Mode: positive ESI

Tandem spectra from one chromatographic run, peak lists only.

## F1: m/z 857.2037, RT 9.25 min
Top [>50%]	855.2061
High [20-50%]	857.2022
Mid [5-20%]	362.0242, 853.5836, 854.5066, 855.5726, 853.5538, 225.0344, 826.0402, 187.0549, 299.0875, 357.0542, 495.8066, 307.2744, 599.4232, 816.0346, 283.2527, 407.2552, 853.1593, 207.1006, 215.1311, 375.0952, 681.5061, 854.6320, 214.1142, 777.4834
Low [<5%]	95.0870, 310.2920, 778.0106, 824.0931, 855.6865, 184.8851, 186.1265, 546.9407, 95.0455, 226.0385

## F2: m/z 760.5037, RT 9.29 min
Top [>50%]	757.0294, 756.5300
High [20-50%]	757.5367, 758.0310
Mid [5-20%]	760.5128, 758.5317
Low [<5%]	757.2751, 411.2073, 309.2790, 293.1294, 748.1535, 757.1394, 267.1563, 277.2216, 405.2223, 575.3758, 673.4286, 756.4590, 606.9614, 209.1899, 233.1490, 447.0699, 463.7513, 641.4174, 719.0011, 757.4352, 227.1631, 295.2584, 239.1665, 624.3674, 752.8050, 436.9975, 754.5116

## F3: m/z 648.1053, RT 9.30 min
Top [>50%]	648.1094
Mid [5-20%]	645.4604, 190.9007, 619.3938, 215.1374, 186.1228, 267.1761, 149.1335, 276.1207, 317.2298, 491.1452, 645.4127, 250.9658, 284.2660, 127.1514, 633.4883, 644.7840, 291.1942, 390.2388, 595.9253, 255.1798, 335.2460, 367.2021, 481.1539, 630.4709, 191.8940, 302.1965, 423.2312, 456.9948, 626.6607, 645.0754, 318.1669, 346.9567, 616.4249

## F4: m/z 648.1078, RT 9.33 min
Top [>50%]	648.1055
Mid [5-20%]	645.4857, 233.1732, 525.3611, 646.4493, 301.7098, 203.0892, 620.1680, 644.9566, 155.0825, 481.2504, 302.9704, 325.6746, 510.7818, 644.4467, 157.1207, 643.1936, 115.0752, 197.0794, 289.2328, 496.3336, 99.0737, 209.0754, 211.1459, 263.2975, 628.3448, 210.0977, 467.0277, 600.4897, 627.4979, 208.9140
Low [<5%]	156.9787

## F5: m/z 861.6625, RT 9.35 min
Top [>50%]	861.6613
Mid [5-20%]	859.0697, 190.9041, 859.6477, 859.5753, 858.6003, 860.0676, 859.3242, 852.0910, 857.4400, 303.1645, 645.3766, 309.1662, 309.2749, 155.1415, 299.1641, 773.9999, 175.1333, 521.2711, 721.4590
Low [<5%]	155.1019, 265.1443, 307.2594, 367.1640, 775.4933, 305.0999, 282.8160, 419.0664, 682.9931, 779.5320, 853.9777, 555.0632, 781.0467, 857.6115, 284.0295, 311.2937

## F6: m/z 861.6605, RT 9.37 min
Top [>50%]	861.6694
High [20-50%]	859.6576
Mid [5-20%]	859.6140, 858.0594, 859.0720, 782.5341, 858.5772, 860.0477, 269.1298, 746.4891, 857.6293, 581.2637, 693.4474, 126.0688, 234.1775, 372.2318, 859.8889, 279.2300, 436.7224, 722.9700, 859.9875, 603.5047, 615.5926, 827.0253, 859.4464, 367.1938, 802.1494
Low [<5%]	240.8658, 349.1790, 449.3598, 857.5367, 135.1255, 718.9540, 101.0958, 165.0114, 485.3382

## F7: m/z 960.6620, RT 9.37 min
Top [>50%]	960.6617
Mid [5-20%]	875.1057, 614.8898, 797.5142, 958.7022, 905.2647, 565.4025, 870.5854, 903.1160, 958.6337, 241.0381, 580.3269, 927.9896, 399.6937, 591.3087, 941.9948, 648.4363, 693.9601, 801.0244, 937.6453, 956.1052, 957.1545, 360.8183, 383.1304, 881.5925, 959.1326, 237.1435, 301.2015, 341.1299, 627.8954, 645.4296, 690.4093, 907.2386, 227.1281, 268.1588, 584.3043

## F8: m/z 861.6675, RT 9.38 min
Top [>50%]	861.6640
Mid [5-20%]	860.0538, 859.5946, 859.6644, 858.6138, 859.5586, 190.9017, 858.0759, 782.0273, 858.3401, 858.0416, 806.1465, 236.9918, 390.1986, 777.5073, 857.6131, 296.7951, 395.3799, 713.9427, 730.9666, 850.2005, 858.8622, 162.9077, 184.8833, 273.1884, 355.0948, 526.9468, 816.3422, 108.0891, 253.1945, 292.2075, 428.3549, 529.3190, 670.9586, 805.6037
Low [<5%]	505.3483

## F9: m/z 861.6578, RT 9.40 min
Top [>50%]	861.6666
High [20-50%]	859.6423
Mid [5-20%]	860.1141, 299.1327, 860.0810, 437.3732, 778.9767, 191.9016, 203.1801, 753.7786, 859.5471, 694.9904, 782.0081, 858.0124, 671.4119, 785.5275, 521.3076, 356.2135, 858.5624, 859.0225, 350.1100, 507.7704, 510.2983, 849.6016, 274.2693, 230.1098, 424.0795, 359.0744, 563.2792, 726.9620, 855.5880, 560.4187, 720.4655, 816.2175, 231.1507, 386.3168

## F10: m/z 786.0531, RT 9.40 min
Top [>50%]	786.0589
Mid [5-20%]	783.5822, 311.2980, 782.1567, 279.1997, 395.0986, 155.0691, 745.2029, 784.0679, 671.4332, 670.0680, 613.5382, 309.1332, 329.2148, 615.3375, 233.1745, 320.9705, 81.0293, 265.0937, 714.0679, 782.0154, 644.3605, 748.7648, 759.5612, 217.0949, 293.1909, 473.2830, 729.5212, 765.5210, 123.0478, 125.0938, 222.0529, 267.1553, 389.2521, 449.3823, 782.4809

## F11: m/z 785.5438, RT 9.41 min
Top [>50%]	785.5531
High [20-50%]	781.5167
Mid [5-20%]	783.5803, 783.0320, 782.5178, 206.9909, 283.2643, 323.7310, 351.2402, 721.9890, 766.1241, 311.3045, 199.0986, 783.4017, 782.0167, 529.3468, 715.9518, 781.1560, 536.7935, 699.4728, 87.0798, 637.1518, 269.1975, 306.3229, 407.3109, 729.7903, 684.8811
Low [<5%]	111.0397, 309.2843, 271.1502, 452.7183, 491.2659, 649.3290

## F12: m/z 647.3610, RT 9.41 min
Top [>50%]	647.3696
High [20-50%]	302.2082, 644.5085
Mid [5-20%]	174.9940, 645.5089, 117.0930, 643.7422, 135.1021, 228.0199, 350.7134, 303.1618, 429.3579, 437.2840, 616.1174, 644.9875, 247.8318, 297.2619, 385.1902, 444.3669, 406.3603, 515.2411, 148.0478, 146.9973, 251.1259, 645.4205

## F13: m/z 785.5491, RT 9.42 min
Top [>50%]	785.5470
Mid [5-20%]	783.5683, 781.5248, 782.0190, 782.0579, 783.0305, 781.6053, 783.0702, 782.4865, 115.1091
Low [<5%]	698.4770, 782.5203, 186.1192, 398.1924, 514.1154, 784.0405, 387.0287, 277.1067, 621.0187, 783.3369, 291.1403, 441.7600, 217.1064, 283.1484, 585.0043, 699.9858, 702.9307, 307.2673, 572.8375, 782.5690, 447.3743, 168.0706, 173.0083, 324.9672, 447.7111

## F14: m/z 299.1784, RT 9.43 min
Top [>50%]	184.8857, 265.1652, 223.1383, 90.9744, 161.0459, 117.9544, 141.0671
High [20-50%]	240.1164

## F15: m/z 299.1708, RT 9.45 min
Top [>50%]	133.0842, 116.9575, 239.1133, 122.0683, 127.1105

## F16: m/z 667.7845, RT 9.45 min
Top [>50%]	667.7843
High [20-50%]	665.4437, 248.1673
Mid [5-20%]	666.1251, 251.1602, 605.6254, 496.2621, 441.2962, 660.4474, 613.4189, 133.0786, 286.1841, 629.3723, 665.5468, 598.5405, 159.1338, 277.1949, 343.3277, 407.7455, 479.2770, 135.1004, 176.1362, 590.8467, 651.7570, 602.6509, 157.1023, 272.1452, 608.4135, 227.2345, 285.1138, 664.4676, 219.1488, 251.1248, 648.1057

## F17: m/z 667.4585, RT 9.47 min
Top [>50%]	667.4551
Mid [5-20%]	665.4413, 215.1487, 235.1659, 218.1257, 465.9994, 310.2009, 495.3222, 328.2107, 497.4069, 665.2971, 598.3622, 650.4631, 608.4047, 187.1161, 186.1239, 256.1713, 351.1586, 383.1449, 516.0919, 272.1079, 440.1999, 629.3737, 173.0842, 209.0716, 333.1654, 334.9812, 480.8324, 495.2622, 181.0845, 415.2537, 655.1383, 359.9877

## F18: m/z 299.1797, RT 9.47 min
Top [>50%]	299.1823
Mid [5-20%]	253.1741, 297.1646, 281.1694, 252.8665
Low [<5%]	220.0979, 283.1759

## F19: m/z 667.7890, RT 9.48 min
Top [>50%]	667.7902
High [20-50%]	247.8364
Mid [5-20%]	665.4187, 665.4598, 666.1108, 661.2184, 661.9784, 662.4854, 664.8338, 177.1087, 378.2474, 657.0162, 137.1057, 325.2193, 655.7482, 660.1264, 284.8107, 291.2231, 190.9055, 664.0590, 471.7942, 664.4656, 163.1092, 233.1705, 271.1960, 387.2709, 648.0155, 354.1608, 447.3065, 117.0920, 157.1202

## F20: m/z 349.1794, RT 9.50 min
Top [>50%]	349.1837
Low [<5%]	263.1336, 267.1584, 181.9476, 347.1452, 218.8983, 287.2551, 82.9447, 304.0771, 304.2611

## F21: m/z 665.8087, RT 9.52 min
Top [>50%]	607.3799, 301.6923, 495.2794, 322.1353, 551.3241, 215.1458, 496.2741, 382.1816, 663.4670, 331.7240
High [20-50%]	663.5137, 316.2099, 430.2450, 175.1324, 445.2735, 497.2588, 583.3958, 177.1166, 279.2217, 185.1169, 241.1048, 439.0653, 460.2635, 553.3489, 296.1019

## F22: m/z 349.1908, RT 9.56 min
Top [>50%]	179.1103, 303.1533, 347.1835, 212.9590, 291.1595, 209.0462, 193.1173
High [20-50%]	183.0666, 192.0878, 207.0598, 347.1117, 182.8762, 81.0741, 132.9872, 135.0776, 347.1601, 293.1259

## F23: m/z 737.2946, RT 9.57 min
Top [>50%]	569.3784, 570.3819
Mid [5-20%]	178.0644, 571.3970, 591.4393, 251.1386, 569.2622, 349.1570, 735.1581, 203.1404, 668.1587, 734.4930, 175.1284, 137.1080, 397.2122, 156.9853, 733.1630, 203.9486, 323.1375, 381.2280, 457.3333, 570.2718, 735.4905, 273.9297, 328.2168, 430.2940, 550.3690, 251.1777, 307.2629, 457.2616, 223.1259, 489.1135, 572.3911, 734.5399, 735.2836
Low [<5%]	361.0920

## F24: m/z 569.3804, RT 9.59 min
Top [>50%]	569.3834
High [20-50%]	566.4069
Mid [5-20%]	345.1395, 566.9113, 566.9454, 475.2849, 282.2771, 502.8584, 567.4070, 149.0189, 272.1330, 566.3421, 290.9833, 566.6532, 347.2608, 481.0202, 487.3145, 235.0870
Low [<5%]	190.9006, 284.8122, 315.0787, 441.1733, 566.2783, 567.4592, 388.8755, 433.1361, 125.1327, 201.0101, 259.1129, 565.2593, 567.1896, 310.3249, 169.0777, 274.1260, 369.0070, 564.5867

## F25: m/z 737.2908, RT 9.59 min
Top [>50%]	569.3776
High [20-50%]	570.3926
Mid [5-20%]	735.5043, 571.3884, 734.5253, 244.1650, 587.4355, 734.9681, 217.1024, 370.1353, 175.1479, 237.1417, 687.4434
Low [<5%]	137.0505, 457.2522, 117.0947, 733.3436, 411.8818, 418.2156, 484.3647, 333.2079, 626.7301, 727.2547, 679.4507, 735.0580, 199.1724, 263.9893, 543.3032, 697.4899, 735.0159, 253.2520, 438.3892, 481.2138, 505.3429, 735.3436, 174.0816

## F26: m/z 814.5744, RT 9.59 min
Top [>50%]	814.5724
Mid [5-20%]	810.4667, 783.5149, 271.1117, 809.9583, 811.9391, 650.5031, 255.1219, 378.8838, 532.3395, 323.2239, 373.0376, 419.1848, 764.2827, 812.0331, 728.5214, 810.9318, 117.0918, 125.0706, 812.4916, 316.2878, 727.4728, 89.0407, 311.3041, 313.2024, 794.1166, 806.5579, 811.4421, 813.0699, 211.0950, 307.2615, 355.2933, 752.4912, 760.4915

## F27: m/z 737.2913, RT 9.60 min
Top [>50%]	569.3809
High [20-50%]	570.3878
Mid [5-20%]	457.2490, 678.4557, 733.9954, 429.3112, 568.2718, 734.5181, 735.4868, 653.4127, 135.1118, 563.3685, 323.1100, 283.2513, 457.2938, 458.2467, 572.3749, 735.6947, 734.9277, 667.4592, 733.5092, 571.2766, 224.0244, 574.5220, 734.5980, 571.0973, 292.1985, 640.4141, 735.3984, 303.1231, 572.0052, 638.3202, 647.1121, 677.7780, 301.1835, 409.7395

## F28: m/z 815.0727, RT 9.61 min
Top [>50%]	815.0701
High [20-50%]	812.5891
Mid [5-20%]	109.1040, 813.5538, 89.0649, 813.5266, 396.2728, 330.2335, 231.1931, 781.3421, 391.1964, 421.2194, 677.4189, 703.4098, 811.5178, 409.3086, 811.0355, 793.9988, 810.9827, 133.0732, 812.5159, 184.8848, 357.0358, 732.0707, 784.6591, 785.1093, 273.1582, 657.4760, 778.0266, 295.1505, 385.1824, 569.3793, 620.3945, 756.0378, 810.1112, 117.0865

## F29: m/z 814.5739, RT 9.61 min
Top [>50%]	814.5693
Mid [5-20%]	811.0575, 217.1016, 812.5642, 199.1335, 728.0070, 775.5911, 647.8361, 779.3814, 811.4051, 159.1360, 444.7824, 760.4927, 812.6345, 672.4257, 156.0376, 533.4821, 783.5018, 812.0897, 303.8299, 584.8611, 330.2357, 516.8746, 535.3253, 570.3681, 243.1770, 267.1614, 313.1657, 352.1858, 445.1443, 728.4744, 750.4888, 760.8286, 804.0574, 810.9405, 284.1772

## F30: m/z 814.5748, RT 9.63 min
Top [>50%]	814.5709
Mid [5-20%]	243.1751, 811.0663, 811.5685, 812.5609, 117.0929, 810.8386, 728.4911, 573.3512, 812.1326, 163.1523, 258.8968, 759.8168, 800.6024, 812.0989, 217.0449, 255.1591, 444.7209, 760.8256, 808.6268, 649.4156, 123.0526, 158.9892, 489.3816
Low [<5%]	223.0016, 732.7554, 734.4948, 520.3289, 636.7970, 640.8095, 676.4317, 728.9573, 504.3658, 565.3765, 568.8630, 760.5005

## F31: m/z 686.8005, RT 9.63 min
Top [>50%]	686.7999, 683.9824
High [20-50%]	684.9966, 684.4649, 349.1686, 375.2467, 683.0974, 683.5130, 385.1794, 404.2192, 189.0171, 281.0967, 429.0897, 190.8999, 485.3613, 679.4582, 162.9887, 265.1105, 332.2321, 529.4440, 620.8149, 153.0843, 214.9541, 332.1559, 369.1963, 684.5463, 294.3645, 551.9980, 683.4468, 459.2079, 365.1927, 661.2824

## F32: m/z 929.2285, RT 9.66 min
Top [>50%]	929.2213
High [20-50%]	371.0984, 445.1198, 372.1035, 299.0633
Mid [5-20%]	446.1116, 267.0059, 355.0730, 446.1381, 521.1431, 285.0073, 357.0718, 429.0888, 300.0526, 927.2686, 297.0751, 877.5662, 430.0859, 926.2773, 927.6024, 372.0730, 225.0458, 373.0997, 431.0903, 360.0244, 301.0584, 421.2113, 925.2517, 167.0493, 447.1262, 843.0490, 359.0340, 369.1132, 926.9419, 843.5809, 705.3878

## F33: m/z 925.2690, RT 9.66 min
Top [>50%]	355.0690, 445.1194, 371.1005, 299.0611
High [20-50%]	359.0221, 922.0109, 429.0946, 430.0871, 285.0081, 239.0930, 373.0927, 356.0683, 357.0630, 225.0390, 446.1156, 463.1331
Mid [5-20%]	372.1002, 374.0876, 283.0361, 360.0290, 298.0834, 149.0461, 281.0479, 504.1135, 341.0218, 923.0476, 300.0569, 311.1412, 447.1293, 223.0624, 839.5640, 883.5927, 286.0128, 519.1453, 227.0411, 301.0552

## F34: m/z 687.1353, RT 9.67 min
Top [>50%]	687.1274, 685.4413
High [20-50%]	683.9828, 684.9718, 684.4767, 683.4783
Mid [5-20%]	684.3733, 295.1502, 190.9035, 273.1807, 607.2093, 685.1667, 164.9120, 667.4471, 676.7905, 592.8009, 629.3216, 683.3266, 294.0596, 288.2090, 317.2002, 408.2689, 504.3303, 253.1376, 280.1817, 685.5475, 515.2674, 180.0807, 255.2238, 521.9706, 618.2563, 684.8010

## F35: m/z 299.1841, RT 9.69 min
Top [>50%]	297.1633, 156.9425
High [20-50%]	297.2433, 145.0794, 169.9849, 242.1595, 171.1259, 177.0979, 253.1801, 253.8740, 256.9081, 283.1657, 261.2003, 241.0436, 274.1171

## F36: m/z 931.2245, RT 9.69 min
Top [>50%]	929.2177, 931.2185
Mid [5-20%]	371.1014, 373.0966, 927.6107, 760.5048, 355.0682, 847.9443, 929.6045, 928.8973, 766.5112, 879.2238, 927.8958, 301.0556, 822.4288, 928.2753, 344.0353, 357.0721, 687.1231, 856.2428, 927.2690, 91.0572, 173.0735, 833.1409, 658.0796, 886.8271, 225.0572, 230.0427, 336.0067, 671.3770, 767.4666, 136.1051, 291.2147, 375.0934, 429.0939, 500.8073

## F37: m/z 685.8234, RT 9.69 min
Top [>50%]	683.4836
High [20-50%]	483.2485, 683.9707, 682.4962, 337.1064, 669.7200, 101.0974, 252.1091, 295.1161, 429.2667, 683.4304, 199.1356
Mid [5-20%]	169.1096, 234.1772, 208.9116, 213.1164, 286.9622, 255.0499, 403.2369, 295.2319, 115.0752, 132.9859, 285.2672, 327.2973, 654.7844, 684.0965, 192.0856, 569.9861

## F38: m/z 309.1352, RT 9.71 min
Top [>50%]	309.1309
High [20-50%]	307.1527
Mid [5-20%]	307.1880, 128.0799, 306.1494, 179.0578, 237.1108, 268.9898, 291.1471, 80.9481, 123.0301, 292.1985, 269.9731, 305.1538, 181.1533

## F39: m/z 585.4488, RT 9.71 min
Top [>50%]	585.4465
High [20-50%]	558.0141
Mid [5-20%]	250.9769, 583.2784, 190.9034, 362.2294, 80.9455, 414.9861, 169.1976, 352.8195, 208.1399, 494.0183, 259.0257, 351.2173, 237.0140, 245.9338, 157.9962, 220.1851, 200.8692, 248.9201, 253.1047, 339.1658, 440.2662, 241.9665
Low [<5%]	207.0969, 337.1255, 417.2003, 263.0596, 308.2911, 361.1459, 414.9505, 545.5524, 564.5430, 299.3134, 418.2133, 431.2941

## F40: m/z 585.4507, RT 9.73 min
Top [>50%]	585.4492
Mid [5-20%]	583.4626, 173.1029, 331.9485, 583.4304
Low [<5%]	210.9332, 396.8931, 558.0220, 235.0953, 371.2036, 183.2144, 421.9259, 306.9795, 341.1464, 285.9461, 449.2601, 496.0008, 511.2437, 582.9206, 583.4996, 191.9016, 245.9245, 281.2941, 373.0111, 439.1334, 197.0777, 245.1497, 339.0421, 385.2388, 415.0280, 337.2318, 372.9614, 476.0016, 511.3861, 311.1422, 523.4175
